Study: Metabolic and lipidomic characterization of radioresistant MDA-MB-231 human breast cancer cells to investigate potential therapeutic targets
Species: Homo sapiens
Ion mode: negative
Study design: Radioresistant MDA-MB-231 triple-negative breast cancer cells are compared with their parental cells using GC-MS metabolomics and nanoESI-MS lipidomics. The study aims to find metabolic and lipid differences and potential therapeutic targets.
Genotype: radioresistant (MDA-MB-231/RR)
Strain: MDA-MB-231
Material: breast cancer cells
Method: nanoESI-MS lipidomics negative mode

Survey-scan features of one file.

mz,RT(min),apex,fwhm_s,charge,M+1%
580.1,1.81,3.9e3,4,-,-
577.1,1.81,3.4e3,2,-,-
693.6,1.81,3.2e3,7,1,57
533.5,1.81,2.7e3,6,-,-
605.0,1.81,2.7e3,8,-,-
790.4,1.82,5.5e3,9,1,55
567.5,1.82,5.0e3,4,-,-
615.2,1.82,3.6e3,8,-,-
1064.5,1.82,3.2e3,8,-,-
789.4,1.82,6.5e3,9,-,-
592.1,1.82,5.5e3,5,-,-
533.2,1.82,3.6e3,4,-,-
774.6,1.82,2.8e3,4,-,-
578.1,1.82,6.1e3,9,-,-
631.3,1.82,3.2e3,3,-,-
1039.9,1.82,2.9e3,3,-,-
776.5,1.82,2.8e3,7,-,-
784.2,1.82,4.5e3,5,-,-
551.1,1.82,4.4e3,4,-,-
719.6,1.82,3.8e3,5,-,-
618.2,1.82,3.8e3,7,-,-
579.1,1.82,3.7e3,2,-,-
1065.7,1.82,3.3e3,11,-,-
886.4,1.82,3.2e3,1,-,-
791.4,1.82,3.2e3,6,-,-
597.2,1.83,3.5e3,9,-,-
784.4,1.83,3.5e3,1,-,-
1089.2,1.83,3.4e3,3,-,-
766.6,1.83,3.2e3,4,1,57
1064.7,1.83,3.0e3,3,-,-
748.7,1.83,6.5e3,6,-,-
887.7,1.83,4.9e3,4,-,-
592.5,1.83,4.2e3,3,-,-
632.1,1.83,3.9e3,10,-,-
642.1,1.83,3.4e3,4,-,-
833.9,1.83,2.9e3,1,-,-
640.3,1.83,2.8e3,5,-,-
792.6,1.83,2.8e3,5,1,67
807.3,1.83,5.8e3,2,-,-
557.3,1.83,5.0e3,1,-,-
590.1,1.83,4.7e3,9,-,-
722.6,1.83,3.7e3,4,-,-
760.8,1.83,6.8e3,7,-,-
1065.9,1.83,3.5e3,3,-,-
784.8,1.83,3.5e3,2,-,-
835.3,1.83,3.4e3,3,-,-
1062.1,1.83,3.1e3,3,-,-
640.1,1.83,3.0e3,9,-,-
628.2,1.83,2.8e3,5,-,-
773.6,1.83,2.6e3,9,-,-
596.2,1.83,6.9e3,8,-,-
1066.6,1.83,4.2e3,6,-,-
615.1,1.83,3.6e3,9,-,-
600.0,1.83,3.6e3,5,-,-
1039.5,1.83,3.2e3,7,-,-
598.5,1.83,2.9e3,2,-,-
592.2,1.84,5.1e3,5,-,-
606.5,1.84,4.7e3,3,-,-
590.3,1.84,3.9e3,4,-,-
775.6,1.84,3.9e3,8,-,-
606.1,1.84,3.3e3,6,-,-
569.2,1.84,2.8e3,7,-,-
838.5,1.84,2.7e3,6,1,69
1068.3,1.84,2.7e3,5,1,102
612.3,1.84,7.2e3,4,-,-
614.3,1.84,5.4e3,4,-,-
783.9,1.84,4.4e3,3,-,-
819.5,1.84,4.0e3,8,-,-
750.6,1.84,3.9e3,7,-,-
1066.9,1.84,3.7e3,1,-,-
1070.1,1.84,3.2e3,4,1,55
616.9,1.84,3.1e3,2,-,-
834.4,1.84,3.0e3,2,-,-
744.6,1.84,3.0e3,4,-,-
809.0,1.84,5.3e3,18,-,-
886.8,1.84,5.2e3,1,-,-
805.6,1.84,4.9e3,11,-,-
831.6,1.84,3.8e3,9,1,77
1040.6,1.84,3.7e3,11,1,67
863.7,1.84,3.7e3,4,1,85
579.9,1.84,3.6e3,2,-,-
861.7,1.84,3.5e3,3,-,-
832.1,1.84,3.0e3,1,-,-
831.1,1.84,2.9e3,5,-,-
636.2,1.84,2.8e3,6,-,-
556.9,1.84,6.7e3,10,-,-
607.2,1.84,6.6e3,6,-,-
539.5,1.84,4.2e3,1,-,-
633.0,1.84,3.9e3,6,-,-
888.7,1.84,3.7e3,5,1,49
579.1,1.84,3.7e3,2,-,-
618.1,1.84,3.6e3,7,1,65
630.1,1.84,3.5e3,3,-,-
749.6,1.84,3.5e3,7,-,-
1087.6,1.84,3.4e3,3,1,62
836.6,1.84,3.4e3,5,1,76
722.3,1.84,3.0e3,2,-,-
842.4,1.84,2.7e3,1,-,-
610.7,1.85,6.9e3,3,-,-
612.7,1.85,4.9e3,2,-,-
758.5,1.85,4.6e3,3,-,-
835.6,1.85,3.8e3,6,-,-
567.8,1.85,3.8e3,3,-,-
776.7,1.85,3.4e3,6,1,64
626.3,1.85,3.4e3,9,1,58
805.2,1.85,2.8e3,3,-,-
718.7,1.85,7.1e3,2,1,59
561.9,1.85,6.7e3,3,-,-
819.7,1.85,4.3e3,1,-,-
766.6,1.85,4.0e3,2,1,63
632.7,1.85,3.7e3,4,-,-
606.9,1.85,6.8e3,7,-,-
1065.2,1.85,3.2e3,4,-,-
577.6,1.85,3.0e3,1,-,-
1035.7,1.85,2.7e3,3,-,-
1068.7,1.85,3.1e3,3,1,73
818.8,1.85,3.5e3,2,-,-
599.9,1.86,3.3e3,7,-,-
510.6,1.86,2.8e3,1,-,-
553.2,1.86,2.7e3,6,-,-
508.7,1.86,3.6e3,1,-,-
721.6,1.86,3.4e3,3,-,-
1069.5,1.86,3.1e3,3,-,-
834.9,1.86,3.0e3,3,-,-
809.3,1.86,4.2e3,7,-,-
551.2,1.86,4.0e3,7,-,-
718.6,1.86,7.0e3,4,-,-
616.4,1.86,5.3e3,1,-,-
587.8,1.86,4.5e3,3,-,-
598.2,1.86,3.8e3,15,-,-
722.6,1.87,3.7e3,3,1,37
538.3,1.87,6.4e3,5,-,-
575.9,1.87,4.4e3,4,-,-
631.2,1.87,3.9e3,3,-,-
887.4,1.87,3.6e3,2,-,-
510.3,1.87,3.5e3,10,-,-
641.1,1.87,2.8e3,9,-,-
774.7,1.87,2.6e3,1,-,-
818.5,1.87,5.1e3,5,-,-
805.8,1.87,4.4e3,6,-,-
750.6,1.87,4.2e3,4,-,-
540.5,1.87,4.0e3,2,-,-
836.7,1.87,3.2e3,4,-,-
1042.8,1.87,2.6e3,3,-,-
587.9,1.87,6.4e3,6,-,-
556.5,1.87,3.5e3,2,-,-
550.4,1.87,3.5e3,5,-,-
561.5,1.88,5.6e3,1,-,-
719.7,1.88,4.2e3,1,-,-
579.9,1.88,3.0e3,2,-,-
766.6,1.88,3.8e3,3,-,-
581.7,1.88,3.2e3,5,-,-
617.4,1.88,2.9e3,3,-,-
601.0,1.88,2.7e3,7,-,-
613.2,1.88,5.2e3,13,-,-
761.9,1.88,3.8e3,6,-,-
579.2,1.88,3.7e3,6,-,-
595.7,1.88,3.3e3,2,-,-
618.2,1.88,3.2e3,5,-,-
634.9,1.88,2.7e3,11,-,-
632.3,1.88,4.5e3,5,-,-
784.3,1.88,4.4e3,4,-,-
582.3,1.88,5.6e3,2,-,-
511.1,1.88,5.3e3,7,-,-
597.1,1.88,3.1e3,3,-,-
637.0,1.88,3.1e3,2,-,-
508.4,1.88,3.1e3,3,-,-
567.4,1.89,4.9e3,2,-,-
552.1,1.89,3.7e3,8,-,-
721.5,1.89,3.5e3,3,-,-
810.7,1.89,3.3e3,2,-,-
512.1,1.89,3.1e3,8,-,-
548.8,1.89,3.0e3,6,-,-
745.6,1.89,2.8e3,7,-,-
552.2,1.89,5.2e3,5,-,-
589.3,1.89,3.6e3,6,-,-
1067.4,1.89,2.7e3,6,-,-
580.3,1.89,4.5e3,12,-,-
576.0,1.89,4.5e3,5,-,-
887.7,1.89,4.4e3,3,-,-
592.4,1.89,3.4e3,1,-,-
577.2,1.89,2.8e3,5,-,-
744.7,1.89,2.7e3,4,-,-
589.6,1.89,2.6e3,2,-,-
590.2,1.89,4.4e3,3,-,-
566.9,1.89,4.2e3,4,-,-
809.8,1.89,4.0e3,6,-,-
599.7,1.89,3.3e3,3,-,-
533.2,1.89,3.0e3,7,-,-
1069.5,1.89,2.8e3,3,-,-
616.6,1.90,3.4e3,4,-,-
552.6,1.90,2.9e3,3,-,-
588.0,1.90,5.7e3,8,-,-
593.2,1.90,3.4e3,9,-,-
819.4,1.90,3.2e3,4,-,-
533.9,1.90,2.7e3,2,-,-
557.4,1.90,5.5e3,3,-,-
834.7,1.90,3.4e3,4,-,-
539.7,1.90,5.3e3,2,-,-
757.6,1.90,3.4e3,1,-,-
606.9,1.91,6.8e3,4,-,-
569.3,1.91,2.9e3,8,-,-
534.1,1.91,3.5e3,5,-,-
886.6,1.91,4.6e3,3,-,-
766.6,1.91,3.8e3,5,1,46
818.5,1.92,4.7e3,4,-,-
534.5,1.92,4.4e3,1,-,-
776.6,1.92,3.5e3,4,1,55
722.6,1.92,3.5e3,4,-,-
863.6,1.92,3.9e3,5,-,-
835.6,1.92,3.8e3,10,-,-
1039.6,1.92,2.7e3,7,-,-
614.4,1.92,4.1e3,6,-,-
633.2,1.92,3.5e3,2,-,-
775.6,1.92,3.5e3,3,-,-
632.7,1.92,3.0e3,5,-,-
718.7,1.92,5.2e3,5,-,-
595.6,1.92,4.0e3,1,-,-
746.6,1.92,3.0e3,6,-,-
750.6,1.92,2.8e3,2,1,56
624.0,1.92,2.8e3,1,-,-
838.4,1.92,2.6e3,3,-,-
787.6,1.92,7.3e3,6,-,-
1066.2,1.92,3.0e3,1,-,-
549.2,1.92,2.9e3,6,-,-
549.6,1.92,2.8e3,7,-,-
635.0,1.92,2.7e3,4,-,-
600.6,1.92,2.7e3,2,-,-
583.7,1.93,6.1e3,1,-,-
578.2,1.93,5.2e3,4,-,-
805.9,1.93,3.9e3,17,-,-
783.7,1.93,3.4e3,5,-,-
864.8,1.93,3.0e3,5,-,-
576.4,1.93,3.7e3,8,-,-
846.4,1.93,2.8e3,3,-,-
576.7,1.93,2.7e3,2,-,-
861.6,1.93,3.0e3,4,-,-
539.3,1.94,6.5e3,1,-,-
590.1,1.94,4.2e3,3,-,-
1065.6,1.94,2.9e3,2,-,-
598.7,1.94,2.8e3,3,-,-
760.7,1.94,7.2e3,6,-,-
551.2,1.94,4.2e3,7,-,-
1063.1,1.94,3.0e3,2,-,-
608.3,1.94,6.4e3,4,-,-
611.6,1.94,5.5e3,5,-,-
1066.6,1.94,4.4e3,3,-,-
580.2,1.95,5.0e3,6,-,-
588.9,1.95,4.9e3,10,-,-
535.8,1.95,6.2e3,3,-,-
510.1,1.95,3.3e3,8,-,-
835.2,1.95,3.1e3,3,-,-
579.6,1.95,2.8e3,2,-,-
791.4,1.95,2.7e3,8,-,-
614.3,1.95,4.6e3,4,-,-
1088.4,1.95,2.6e3,7,-,-
837.5,1.95,2.8e3,1,-,-
591.2,1.95,3.7e3,3,-,-
744.6,1.95,3.1e3,2,-,-
533.7,1.95,2.6e3,4,-,-
809.5,1.96,4.2e3,20,-,-
775.7,1.96,3.3e3,3,-,-
785.2,1.96,7.1e3,3,-,-
836.3,1.96,3.0e3,15,-,-
583.5,1.96,5.1e3,2,-,-
718.6,1.96,6.3e3,2,-,-
607.5,1.96,4.9e3,3,-,-
818.7,1.96,3.6e3,2,-,-
548.2,1.96,2.9e3,5,-,-
566.8,1.97,4.3e3,3,-,-
580.4,1.97,3.8e3,3,-,-
762.3,1.97,3.2e3,10,-,-
596.4,1.97,5.4e3,1,-,-
886.9,1.97,3.5e3,1,-,-
593.1,1.97,3.1e3,1,-,-
1064.8,1.98,3.2e3,5,-,-
576.5,1.98,2.8e3,1,-,-
773.9,1.98,2.9e3,2,-,-
718.3,1.98,2.8e3,1,-,-
863.7,1.99,4.1e3,1,-,-
